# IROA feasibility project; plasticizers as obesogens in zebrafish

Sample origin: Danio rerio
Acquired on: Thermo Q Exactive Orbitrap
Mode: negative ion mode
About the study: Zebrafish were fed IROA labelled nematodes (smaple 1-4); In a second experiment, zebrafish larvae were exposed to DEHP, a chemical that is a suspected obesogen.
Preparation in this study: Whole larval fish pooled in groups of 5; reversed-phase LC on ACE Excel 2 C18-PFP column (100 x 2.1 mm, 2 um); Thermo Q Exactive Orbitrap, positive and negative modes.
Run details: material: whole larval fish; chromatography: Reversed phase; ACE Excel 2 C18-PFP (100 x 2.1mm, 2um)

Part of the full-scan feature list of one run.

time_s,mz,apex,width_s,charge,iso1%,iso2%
377,112.989,3.0e4,1,-,-,-
377,313.531,2.7e4,2,-,-,-
377,147.046,2.0e4,2,-,-,-
377,89.075,8.0e4,2,-,-,-
378,92.025,1.2e5,8,-,-,-
378,102.019,1.0e5,88,-,-,-
378,169.026,6.9e4,58,-,-,-
378,160.025,3.8e4,55,-,-,-
378,360.141,2.1e4,2,-,-,-
378,223.034,8.0e4,2,-,-,-
378,180.052,6.8e4,2,-,-,-
378,222.027,5.3e4,2,-,-,-
378,178.037,2.4e4,3,-,-,-
378,88.901,6.6e4,3,-,-,-
378,619.105,2.9e4,2,-,-,-
378,298.916,2.5e4,9,-,-,-
380,92.025,1.1e5,3,-,-,-
380,88.899,6.4e4,2,-,-,-
381,88.966,9.4e4,8,-,-,-
381,319.066,4.5e4,2,-,-,-
381,142.015,5.7e4,59,-,-,-
381,360.142,3.6e4,2,-,-,-
382,92.025,1.1e5,2,-,-,-
384,312.095,4.1e4,2,-,-,-
384,334.076,3.9e4,2,-,-,-
384,199.981,4.3e4,93,-,-,-
384,178.977,3.6e4,103,-,-,-
384,210.077,2.9e4,2,-,-,-
384,643.119,2.7e4,2,-,-,-
384,628.069,2.6e4,2,-,-,-
385,127.999,2.9e4,10,-,-,-
385,187.035,6.3e4,62,-,-,-
385,87.008,8.5e4,114,-,-,-
385,501.131,2.8e4,2,-,-,-
386,651.099,2.7e4,2,-,-,-
386,118.015,1.3e5,92,-,-,-
387,89.075,8.5e4,2,-,-,-
387,88.983,1.3e5,4,-,-,-
387,88.899,5.8e4,2,-,-,-
387,136.932,2.0e4,64,-,-,-
388,548.101,2.6e4,2,-,-,-
388,92.025,1.2e5,2,-,-,-
388,242.042,3.6e4,52,-,-,-
388,100.040,3.3e4,27,-,-,-
388,112.989,3.6e4,5,-,-,-
388,146.046,2.8e4,65,-,-,-
389,131.046,2.2e4,59,-,-,-
389,88.965,7.9e4,8,-,-,-
389,325.536,7.4e4,2,2,28,-
389,571.130,2.6e4,1,-,-,-
390,667.090,2.0e4,1,-,-,-
390,246.944,2.3e4,14,-,-,-
391,92.025,1.2e5,5,-,-,-
391,187.108,2.4e4,3,-,-,-
391,217.111,2.2e4,3,-,-,-
391,515.128,3.0e4,2,-,-,-
391,237.088,1.3e5,2,1,16,-
391,634.106,1.7e5,2,1,24,6
391,171.041,8.3e4,74,-,-,-
391,144.030,7.7e4,73,-,-,-
391,139.015,6.9e4,68,-,-,-
391,159.041,3.4e4,67,-,-,-
391,198.894,2.2e4,3,-,-,-
392,86.024,6.1e4,92,-,-,-
392,126.019,5.6e4,72,-,-,-
392,89.010,6.9e4,3,-,-,-
392,89.075,5.5e4,2,-,-,-
393,610.093,8.0e4,2,1,22,-
393,89.024,3.9e4,5,-,-,-
393,548.102,2.3e4,1,-,-,-
393,127.999,2.4e4,4,-,-,-
394,283.069,4.6e4,2,-,-,-
394,650.100,3.8e4,2,1,27,-
394,157.025,8.8e4,81,-,-,-
395,89.010,6.4e4,4,-,-,-
395,250.057,4.3e4,2,-,-,-
395,252.074,3.9e4,2,-,-,-
395,89.075,6.7e4,3,-,-,-
395,251.066,2.2e4,3,-,-,-
396,571.129,2.2e4,2,-,-,-
396,88.899,5.2e4,4,-,-,-
396,539.140,3.4e4,1,1,13,-
396,279.098,2.8e4,2,-,-,-
396,549.088,2.4e4,1,-,-,-
397,184.036,2.2e4,46,-,-,-
397,112.989,4.3e4,7,-,-,-
397,74.024,2.5e4,66,-,-,-
397,286.090,2.1e4,1,-,-,-
397,331.079,6.0e4,2,1,16,-
397,355.076,4.1e4,2,-,-,-
398,222.062,3.0e4,2,-,-,-
398,199.006,3.4e4,3,-,-,-
398,244.130,2.5e4,2,-,-,-
399,105.019,2.9e4,65,-,-,-
399,315.167,2.2e4,2,-,-,-
400,99.019,1.1e5,78,-,-,-
400,88.901,5.6e4,1,-,-,-
400,222.096,4.3e4,2,-,-,-
400,230.114,9.1e4,2,-,-,-
400,92.007,6.6e4,4,-,-,-
401,89.075,6.5e4,3,-,-,-
401,572.115,5.0e4,2,1,23,-
401,164.058,9.6e4,2,-,-,-
401,88.899,5.9e4,3,-,-,-
401,208.048,7.2e4,2,-,-,-
401,153.030,6.8e4,77,-,-,-
401,254.053,4.6e4,2,-,-,-
401,112.989,3.6e4,1,-,-,-
401,135.020,3.1e4,64,-,-,-
401,166.073,2.8e4,2,-,-,-
401,91.030,2.3e4,17,-,-,-
401,117.030,2.3e4,45,-,-,-
401,210.063,2.2e4,2,-,-,-
401,351.130,7.4e4,2,-,-,-
401,408.153,2.7e4,2,-,-,-
401,89.077,2.4e4,3,-,-,-
401,226.047,2.3e4,54,-,-,-
401,595.143,2.2e4,1,-,-,-
402,310.102,6.9e4,2,-,-,-
402,241.111,4.2e4,2,-,-,-
402,302.083,3.6e4,2,-,-,-
403,144.066,6.3e4,3,-,-,-
404,187.061,4.4e4,3,-,-,-
404,255.048,3.1e4,2,-,-,-
404,183.041,2.9e4,60,-,-,-
405,88.965,5.4e4,8,-,-,-
405,97.040,6.7e4,86,-,-,-
405,127.015,5.9e4,101,-,-,-
405,147.041,2.1e4,48,-,-,-
406,89.075,5.9e4,2,-,-,-
406,156.041,3.7e4,65,-,-,-
406,167.046,2.1e4,54,-,-,-
406,92.007,6.5e4,3,-,-,-
406,243.991,4.9e4,2,-,-,-
406,310.102,4.8e4,2,-,-,-
406,88.901,3.7e4,3,-,-,-
406,241.111,5.6e4,2,-,-,-
406,302.083,2.5e4,2,-,-,-
406,231.077,2.4e4,2,1,19,-
406,173.056,2.1e4,62,-,-,-
406,92.025,1.2e5,31,-,-,-
406,89.010,5.3e4,12,-,-,-
406,155.991,4.7e4,77,-,-,-
407,128.035,4.0e4,72,-,-,-
407,112.989,3.8e4,5,-,-,-
407,563.149,3.1e4,2,1,35,-
407,92.007,6.4e4,1,-,-,-
408,111.020,1.5e5,101,1,6,-
408,170.057,3.1e4,57,-,-,-
408,98.024,1.3e5,97,-,-,-
408,137.036,1.2e5,88,-,-,-
408,129.031,8.4e4,86,-,-,-
408,96.009,8.2e4,72,-,-,-
408,143.046,6.0e4,76,-,-,-
408,95.025,6.0e4,28,-,-,-
408,198.051,3.5e4,63,-,-,-
408,91.030,2.1e4,8,-,-,-
408,246.109,9.5e4,2,-,-,-
408,238.091,2.6e4,2,-,-,-
408,217.962,2.4e4,67,-,-,-
408,258.146,2.3e4,2,-,-,-
409,530.129,3.7e4,2,-,-,-
409,92.007,6.7e4,5,-,-,-
409,187.108,6.5e4,2,-,-,-
410,110.025,5.0e4,87,-,-,-
411,89.075,5.5e4,4,-,-,-
411,226.928,2.3e4,65,-,-,-
411,272.124,3.4e4,2,-,-,-
411,210.052,2.7e4,59,-,-,-
412,236.043,4.4e4,2,-,-,-
412,238.058,2.4e4,2,-,-,-
412,145.025,3.4e4,73,-,-,-
412,95.025,5.7e4,3,-,-,-
412,234.096,4.7e4,3,1,22,-
412,182.057,4.0e4,79,-,-,-
412,185.057,2.2e4,51,-,-,-
413,242.114,1.0e5,3,-,-,-
413,88.899,4.3e4,6,-,-,-
413,194.056,3.3e4,73,-,-,-
413,230.114,1.0e5,2,-,-,-
413,222.096,4.0e4,2,-,-,-
414,127.040,9.0e4,2,-,-,-
414,95.025,5.7e4,1,-,-,-
414,155.046,5.5e4,85,-,-,-
415,88.901,2.6e4,2,-,-,-
415,186.052,2.1e4,52,-,-,-
415,168.041,4.8e4,62,-,-,-
415,112.989,4.4e4,8,-,-,-
415,88.967,3.9e4,2,-,-,-
416,570.134,1.0e5,2,1,27,-
416,302.050,3.7e4,2,-,-,-
416,124.028,3.5e4,92,-,-,-
416,235.071,7.6e4,2,-,-,-
416,123.020,8.9e4,91,-,-,-
416,180.041,5.3e4,76,-,-,-
417,304.067,1.1e5,2,1,22,-
417,237.086,1.5e5,2,-,-,-
417,293.115,9.4e4,2,1,16,-
417,152.978,5.5e4,106,-,-,-
418,554.139,9.1e4,2,1,28,-
419,416.583,3.7e4,2,2,29,-
419,258.110,6.3e4,2,-,-,-
419,250.091,3.1e4,2,-,-,-
419,88.899,2.7e4,1,-,-,-
420,95.025,6.9e4,5,-,-,-
420,89.010,4.4e4,6,-,-,-
420,101.035,2.1e4,45,-,-,-
420,530.129,5.0e4,2,1,29,-
420,259.129,3.0e4,2,-,-,-
420,352.043,2.1e4,2,-,-,-
420,92.007,7.0e4,9,-,-,-
420,235.070,5.6e4,2,-,-,-
420,424.041,3.5e4,2,-,-,-
420,406.061,2.8e4,2,-,-,-
420,107.025,1.2e5,98,-,-,-
421,231.087,4.1e4,2,-,-,-
421,166.051,4.2e4,2,-,-,-
422,213.038,3.4e4,2,-,-,-
422,235.020,2.5e4,2,-,-,-
422,167.032,7.8e4,2,-,-,-
422,229.002,3.2e4,2,-,-,-
422,92.007,6.6e4,2,-,-,-
423,171.012,7.7e4,2,-,-,-
424,219.893,2.3e4,43,-,-,-
424,128.959,2.1e4,33,-,-,-
424,92.007,6.0e4,1,-,-,-
425,129.056,1.1e5,2,1,7,-
425,89.075,3.8e4,3,-,-,-
425,197.043,2.3e4,2,-,-,-
425,92.007,6.0e4,1,-,-,-
425,221.093,8.2e4,2,1,10,-
426,227.104,2.6e4,2,-,-,-
426,92.007,6.4e4,1,-,-,-
427,171.067,2.1e4,3,-,-,-
427,217.108,2.1e4,2,-,-,-
427,102.949,2.1e4,34,-,-,-
427,92.007,6.7e4,7,-,-,-
427,173.046,2.2e4,3,-,-,-
428,92.025,1.1e5,4,1,7,-
428,108.020,8.9e4,96,-,-,-
428,112.040,2.1e4,60,-,-,-
428,127.051,7.7e4,101,-,-,-
429,95.025,6.5e4,10,-,-,-
430,92.025,1.1e5,20,-,-,-
430,140.047,7.4e4,100,-,-,-
430,95.025,5.8e4,16,-,-,-
430,263.113,2.7e4,2,-,-,-
431,231.087,4.3e4,2,-,-,-
431,139.051,3.9e4,81,-,-,-
431,197.963,2.2e4,30,-,-,-
431,545.128,1.3e5,2,1,24,-
431,126.031,5.0e4,97,-,-,-
432,121.041,4.4e4,80,-,-,-
432,91.030,2.8e4,50,-,-,-
433,189.077,2.6e4,5,-,-,-
433,153.020,3.4e4,2,-,-,-
433,88.966,3.3e4,8,-,-,-
434,219.088,7.6e4,2,-,-,-
434,346.162,2.8e4,2,-,-,-
434,859.335,2.7e4,2,1,50,-
434,144.066,9.2e4,4,1,7,-
434,228.034,7.9e4,2,-,-,-
435,92.007,6.8e4,3,-,-,-
436,178.948,5.7e4,65,-,-,-
436,201.077,2.9e4,4,-,-,-
437,231.087,4.7e4,2,-,-,-
437,232.915,2.6e4,57,-,-,-
437,248.960,6.8e4,63,-,-,-
438,245.103,7.3e4,2,-,-,-
438,316.947,2.2e4,22,-,-,-
438,143.071,1.5e5,2,1,9,-
438,187.061,1.3e5,2,1,9,-
438,673.270,7.3e4,2,1,31,-
438,189.983,3.2e4,3,2,20,-
438,255.048,2.9e4,2,-,-,-
439,157.051,2.5e4,4,-,-,-
439,158.979,1.2e5,65,-,-,-
439,231.932,1.1e5,1,-,-,-
439,175.959,8.4e4,83,-,-,-
439,304.914,7.5e4,63,-,-,-
439,310.930,5.3e4,59,-,-,-
439,166.924,5.3e4,66,-,-,-
439,187.941,4.0e4,1,-,-,-
439,160.842,3.7e4,22,-,-,-
439,162.839,3.6e4,22,-,-,-
439,129.976,3.3e4,30,-,-,-
439,378.919,2.8e4,35,-,-,-
439,180.900,2.6e4,11,-,-,-
439,154.974,2.5e4,15,-,-,-
439,226.966,2.3e4,10,-,-,-
439,320.887,2.3e4,1,-,-,-
439,145.062,2.2e4,2,-,-,-
439,104.954,4.9e4,67,-,-,-
440,227.140,2.7e4,2,-,-,-
440,112.989,5.1e4,25,-,-,-
440,259.129,2.0e4,2,-,-,-
441,245.103,6.8e4,2,1,11,-
441,88.965,2.5e4,12,-,-,-
441,191.057,2.3e4,51,-,-,-
441,114.936,4.2e4,4,-,-,-
441,178.014,3.7e4,2,-,-,-
441,180.923,3.2e4,4,-,-,-
441,119.025,3.2e4,75,-,-,-
441,116.934,2.6e4,4,-,-,-
441,182.921,2.2e4,4,-,-,-
442,136.863,1.3e5,4,-,-,-
442,89.075,2.6e4,2,-,-,-
442,116.025,2.3e4,50,-,-,-
442,198.894,2.0e4,4,-,-,-
442,123.902,1.2e5,5,-,-,-
442,251.103,2.1e4,2,-,-,-
442,125.900,5.9e4,15,-,-,-
443,116.035,1.0e5,125,-,-,-
443,120.020,2.4e4,2,-,-,-
443,176.046,2.2e4,62,-,-,-
443,392.094,2.2e4,2,-,-,-
443,134.036,7.1e4,82,-,-,-
443,206.068,2.9e4,2,-,-,-
443,468.030,2.6e4,2,-,-,-
443,420.030,2.0e4,3,-,-,-
443,352.043,1.5e5,3,1,14,37
443,395.095,1.2e5,2,1,20,-
443,492.030,6.9e4,2,-,-,-
443,294.611,6.3e4,2,-,-,-
443,673.130,6.2e4,2,1,40,-
443,178.036,3.6e4,2,-,-,-
443,293.551,2.4e4,2,-,-,-
443,408.076,1.7e5,2,1,18,-
443,234.063,1.5e5,2,-,-,-
443,679.145,6.6e4,2,1,35,-
443,207.039,4.1e4,2,-,-,-
443,906.246,3.0e4,1,-,-,-
443,293.077,2.8e4,2,-,-,-
443,222.063,2.3e4,2,-,-,-
443,414.013,2.2e4,2,-,-,-
444,357.080,8.5e4,2,1,11,-
444,386.095,7.5e4,2,-,-,-
444,392.063,7.3e4,2,-,-,-
444,379.100,3.9e4,2,-,-,-
444,433.121,2.9e4,2,-,-,-
444,206.032,2.8e4,2,-,-,-
444,394.007,2.1e4,1,-,-,-
444,430.059,1.5e5,3,1,19,-
444,92.007,9.0e4,11,-,-,-
444,150.031,3.9e4,72,-,-,-
444,179.057,3.6e4,50,-,-,-
444,414.043,2.6e4,2,-,-,-
444,498.045,2.6e4,3,-,-,-
444,150.067,2.6e4,50,-,-,-
444,121.052,2.4e4,29,-,-,-
444,136.051,1.2e5,97,-,-,-
444,161.046,2.4e4,41,-,-,-
444,202.992,2.3e4,4,-,-,-
444,135.031,2.0e4,44,-,-,-
444,122.036,1.5e5,89,-,-,-
444,152.047,1.4e5,91,-,-,-
444,124.051,6.8e4,103,-,-,-
444,164.047,5.6e4,78,-,-,-
445,82.029,3.1e4,61,-,-,-
445,313.099,2.5e4,2,-,-,-
445,132.057,2.4e4,43,-,-,-
445,277.122,2.2e4,2,-,-,-
445,118.041,2.1e4,40,-,-,-
445,189.078,2.7e4,4,-,-,-
445,180.923,2.6e4,13,-,-,-
446,199.061,2.5e4,3,-,-,-
446,278.114,2.3e4,2,-,-,-
446,162.839,2.8e4,13,-,-,-
447,89.010,2.1e4,11,-,-,-
447,95.025,5.9e4,4,-,-,-
447,84.028,2.3e4,65,-,-,-
448,335.135,2.9e4,2,-,-,-
449,263.113,2.4e4,3,-,-,-
449,226.928,2.2e4,13,-,-,-
449,180.900,2.0e4,14,-,-,-
449,217.108,3.2e4,3,-,-,-
449,242.114,2.5e4,2,-,-,-
449,221.093,1.3e5,2,1,13,-
449,383.155,4.1e4,2,-,-,-
449,375.138,2.0e4,2,-,-,-
449,88.965,2.1e4,6,-,-,-
450,316.946,2.5e4,13,-,-,-
451,203.092,2.0e4,4,-,-,-
451,180.973,1.6e5,14,-,-,-
451,140.986,4.6e4,70,-,-,-
451,146.946,2.1e4,14,-,-,-
452,208.062,1.5e5,3,1,15,-
452,214.082,1.1e5,2,-,-,-
452,231.087,8.1e4,2,-,-,-
452,225.038,2.7e4,3,-,-,-
452,114.990,3.3e4,15,-,-,-
452,234.096,2.2e4,3,-,-,-
453,169.051,5.5e4,2,-,-,-
453,242.114,4.2e4,3,-,-,-
453,176.960,3.6e4,15,-,-,-
453,125.061,2.2e4,2,-,-,-
453,112.989,5.2e4,15,-,-,-
453,178.062,2.2e4,50,-,-,-
453,240.928,4.1e4,14,-,-,-
453,203.057,2.4e4,3,-,-,-
